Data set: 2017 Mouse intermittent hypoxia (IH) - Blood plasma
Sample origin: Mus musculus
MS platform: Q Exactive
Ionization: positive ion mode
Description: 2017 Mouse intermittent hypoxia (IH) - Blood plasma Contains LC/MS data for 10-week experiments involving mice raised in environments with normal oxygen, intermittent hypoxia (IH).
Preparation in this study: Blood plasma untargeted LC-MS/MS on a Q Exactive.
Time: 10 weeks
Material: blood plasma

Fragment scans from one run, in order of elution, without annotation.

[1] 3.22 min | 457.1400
         idx          m/z    intensità
======================================
           1     457.1376         1000
           2     421.1609           71
           3     389.9736           15
           4     385.1812           14
           5     248.9014           13
           6     228.7416           12
           7     200.1445           13
           8     161.0341           12
           9     150.9324           11
          10      90.9768           19
          11      80.9483           15
          12      77.0227           13
          13      64.9779           12
          14      62.0329           11
          15      56.0071           10

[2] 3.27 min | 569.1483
         idx          m/z    intensità
======================================
           1     569.1483         1000
           2     565.2438           40
           3     500.3724           42
           4     474.2105           47
           5     432.8649           38
           6     271.3284           38
           7     184.0740          136
           8     160.8067           37
           9     148.0660           41
          10     104.1069          119
          11      80.9482           41

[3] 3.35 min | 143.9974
         idx          m/z    intensità
======================================
           1     122.0197           35
           2     121.9666           30
           3     102.0341           36
           4      91.0276           30
           5      88.0234          486
           6      81.0146           55
           7      79.0182         1000
           8      70.0130          155
           9      56.9654          146

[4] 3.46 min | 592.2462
         idx          m/z    intensità
======================================
           1     592.2460          171
           2     506.1826          297
           3     505.1784         1000
           4     490.1867          163
           5     489.1839          316
           6     380.2563           51
           7     366.2088           45
           8     182.1720           50
           9     157.0023           45
          10     120.9210           46
          11     113.8795           47
          12      84.0333           42
          13      80.9483           56
          14      79.0997           48

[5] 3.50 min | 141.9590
         idx          m/z    intensità
======================================
           1     102.0341           45
           2      88.0233          370
           3      79.0181         1000
           4      70.0130          173
           5      56.9653           89

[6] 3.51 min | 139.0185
         idx          m/z    intensità
======================================
           1     131.9748           42
           2     121.0402           45
           3     116.9722           81
           4     116.0021           42
           5     114.0893           88
           6     113.9641           94
           7     113.0348           33
           8      99.0555           49
           9      98.9844          142
          10      98.0715           34
          11      98.0602           33
          12      97.9916           63
          13      94.0402           44
          14      74.0968          748
          15      72.9375           61
          16      56.9653         1000

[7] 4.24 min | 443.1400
         idx          m/z    intensità
======================================
           1     399.1385           36
           2     398.1362          258
           3     397.1328         1000
           4     379.1219           32
           5     342.1103           41
           6     341.1068          190
           7     333.1020           33
           8     303.0913           49
           9     285.0796           73
          10     250.9393           33
          11     232.9287           40
          12     225.0436          147
          13     207.0332           71
          14     149.0127           53
          15     131.0022           85
          16     112.9913           45
          17      56.9653           35

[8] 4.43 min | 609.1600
         idx          m/z    intensità
======================================
           1     609.1617         1000
           2     406.3168           51
           3     281.7176           50
           4     200.2493           48
           5     198.8326           48
           6     191.1074           56
           7     187.1268           47
           8     139.0308           56
           9      87.8661           46
          10      85.0651           67
          11      57.0340           40

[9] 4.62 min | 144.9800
         idx          m/z    intensità
======================================
           1     144.9827          144
           2     123.9649          254
           3     122.0197          197
           4     121.9666         1000
           5     103.9558           86
           6      90.0198          232
           7      89.0213           35
           8      85.0399           45
           9      81.0146          408
          10      80.0162           57
          11      79.0182           40
          12      72.0094           40
          13      64.9277           40
          14      62.9295          179
          15      60.9582           53
          16      59.0609           33

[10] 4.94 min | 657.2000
         idx          m/z    intensità
======================================
           1     618.1829           57
           2     617.1806          521
           3     616.1777         1000
           4     558.1672          133
           5     557.1638          344
           6     498.1499           61
           7     104.1072           30

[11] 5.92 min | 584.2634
         idx          m/z    intensità
======================================
           1     300.1427          171
           2     299.1392         1000
           3     287.1349           51
           4     286.1314          271
           5     271.1443           36
           6     271.1079           40
           7     269.1049           31
           8     227.1181           71
           9     211.0870           40

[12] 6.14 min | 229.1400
         idx          m/z    intensità
======================================
           1     211.1267          737
           2     189.1143          111
           3     188.9791          354
           4     187.9825          109
           5     183.9738          109
           6     165.9629         1000
           7     164.9664          165
           8     163.9652          289
           9     147.9525          168
          10     144.9892          158
          11     143.9814          198
          12     137.9683          122
          13     136.9604          376
          14     134.9628          153
          15     121.9731          161
          16     120.9653          301
          17     119.9575          385
          18     118.9674          137
          19     118.9497          568
          20     117.9595          155
          21     117.9523          137
          22     116.9520          222

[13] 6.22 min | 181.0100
         idx          m/z    intensità
======================================
           1     171.9780          112
           2     164.0822           62
           3     148.9621          143
           4     141.9838          131
           5     141.0665           32
           6     140.9964          122
           7     140.0824           72
           8     140.0687           41
           9     139.9885          907
          10     139.0984           41
          11     138.1032           42
          12     125.9727           40
          13     118.9678          207
          14     116.9723         1000
          15     114.9566           31
          16     113.9641           45
          17      99.0555           37
          18      98.9614           90
          19      59.0609           31
          20      57.9353           49

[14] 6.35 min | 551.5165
         idx          m/z    intensità
======================================
           1     551.5166          124
           2     314.2883           33
           3     313.2855          154
           4     300.3095           45
           5     299.3060          190
           6     297.2623          164
           7     296.2589          891
           8     295.2748          401
           9     283.2829          191
          10     282.2796         1000
          11     281.2955          304
          12     280.2643           93
          13     279.2802           31
          14     184.0740          518
          15     125.0004           34
          16     104.1072           51
          17      86.0966           37

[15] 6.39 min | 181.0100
         idx          m/z    intensità
======================================
           1     171.9781          107
           2     164.0822           51
           3     150.9576           32
           4     148.9622          139
           5     141.9839          132
           6     141.0665           36
           7     140.9964          120
           8     140.9917           31
           9     140.0825           67
          10     140.0688           37
          11     139.9885          932
          12     139.0985           46
          13     138.1033           37
          14     125.9727           42
          15     118.9678          211
          16     116.9723         1000
          17     114.9567           30
          18     113.9641           38
          19      98.9615           81
          20      59.0609           31
          21      57.9353           51

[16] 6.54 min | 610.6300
         idx          m/z    intensità
======================================
           1     566.5702           87
           2     565.5677          239
           3     328.3414           54
           4     327.3373          258
           5     311.3145          236
           6     310.3109          985
           7     309.3268          326
           8     300.3098           56
           9     299.3062          224
          10     283.2828          205
          11     282.2795         1000
          12     281.2954          359
          13      74.0968           47

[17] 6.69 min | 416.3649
         idx          m/z    intensità
======================================
           1     416.3655          716
           2     192.1105           46
           3     191.1074          294
           4     177.0916           43
           5     164.0838           51
           6     152.0838           79
           7     152.0790           96
           8     151.0758         1000
           9     150.0680          315
          10     122.0730           31

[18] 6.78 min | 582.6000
         idx          m/z    intensità
======================================
           1     538.5416           56
           2     537.5376          130
           3     300.3091           55
           4     299.3062          233
           5     283.2830          208
           6     282.2797         1000
           7     281.2956          337

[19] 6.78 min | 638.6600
         idx          m/z    intensità
======================================
           1     594.6027           57
           2     593.5989          100
           3     328.3406           53
           4     327.3375          228
           5     311.3143          244
           6     310.3110         1000
           7     309.3268          346

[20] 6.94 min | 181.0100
         idx          m/z    intensità
======================================
           1     171.9781          111
           2     164.0822           60
           3     150.9575           32
           4     148.9621          148
           5     141.9839          135
           6     141.0666           36
           7     140.9964          116
           8     140.9917           30
           9     140.0825           71
          10     140.0687           50
          11     139.9885          952
          12     139.0984           48
          13     139.0873           34
          14     138.1032           41
          15     125.9728           39
          16     118.9678          207
          17     116.9723         1000
          18     114.9567           34
          19      98.9615           76
          20      57.9353           53

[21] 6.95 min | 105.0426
         idx          m/z    intensità
======================================
           1      64.0163         1000
           2      60.0813          304
           3      58.0657           47

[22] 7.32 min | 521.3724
         idx          m/z    intensità
======================================
           1     521.3740          162
           2     482.3596          111
           3     481.3487          363
           4     480.3456         1000
           5     184.0741           36
           6     104.1072           35

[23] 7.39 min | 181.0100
         idx          m/z    intensità
======================================
           1     171.9781           85
           2     164.0822           37
           3     148.9621          129
           4     141.9839           92
           5     141.0722           62
           6     140.9963          120
           7     140.0688         1000
           8     139.9885          837
           9     139.0985           43
          10     125.9729           36
          11     118.9678          176
          12     116.9723          909
          13     114.9566           32
          14      98.9615           71
          15      74.0968          158
          16      59.0609           41
          17      57.9353           48

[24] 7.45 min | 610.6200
         idx          m/z    intensità
======================================
           1     566.5709          115
           2     565.5673          243
           3     328.3409           50
           4     327.3374          225
           5     311.3144          212
           6     310.3110          920
           7     309.3268          365
           8     300.3096           54
           9     299.3062          239
          10     283.2830          203
          11     282.2796         1000
          12     281.2955          381
          13     239.0951           30
          14      91.0575           33
          15      74.0968           67

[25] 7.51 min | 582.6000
         idx          m/z    intensità
======================================
           1     538.5408           60
           2     537.5375          146
           3     300.3096           61
           4     299.3061          263
           5     283.2828          199
           6     282.2795         1000
           7     281.2955          326

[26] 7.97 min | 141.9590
         idx          m/z    intensità
======================================
           1     131.9748           32
           2     118.9678           73
           3     113.9641           82
           4      88.0233          587
           5      79.0181         1000
           6      72.9375           75
           7      70.0130          145
           8      56.9653           91
           9      56.9427           31

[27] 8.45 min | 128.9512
         idx          m/z    intensità
======================================
           1     113.9641          313
           2     111.9687           36
           3      96.0095           98
           4      87.0042         1000
           5      86.0066           67
           6      77.9990           78

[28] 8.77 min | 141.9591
         idx          m/z    intensità
======================================
           1     120.0240           33
           2      88.0233          507
           3      84.9599          108
           4      79.0181         1000
           5      70.0129          145
           6      56.9653           84

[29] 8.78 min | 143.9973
         idx          m/z    intensità
======================================
           1     122.0196          126
           2     121.9666          178
           3     120.9812           81
           4     120.0240           36
           5     102.9705          172
           6      90.0197           40
           7      88.0233          583
           8      84.9599          748
           9      81.0145           64
          10      79.0181         1000
          11      70.0130          140
          12      56.9653          137

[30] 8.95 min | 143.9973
         idx          m/z    intensità
======================================
           1     122.0196          111
           2     121.9666          107
           3     120.9812           57
           4     102.9705          126
           5      88.0233          573
           6      84.9599          603
           7      81.0145           55
           8      79.0181         1000
           9      70.0129          121
          10      56.9653          136
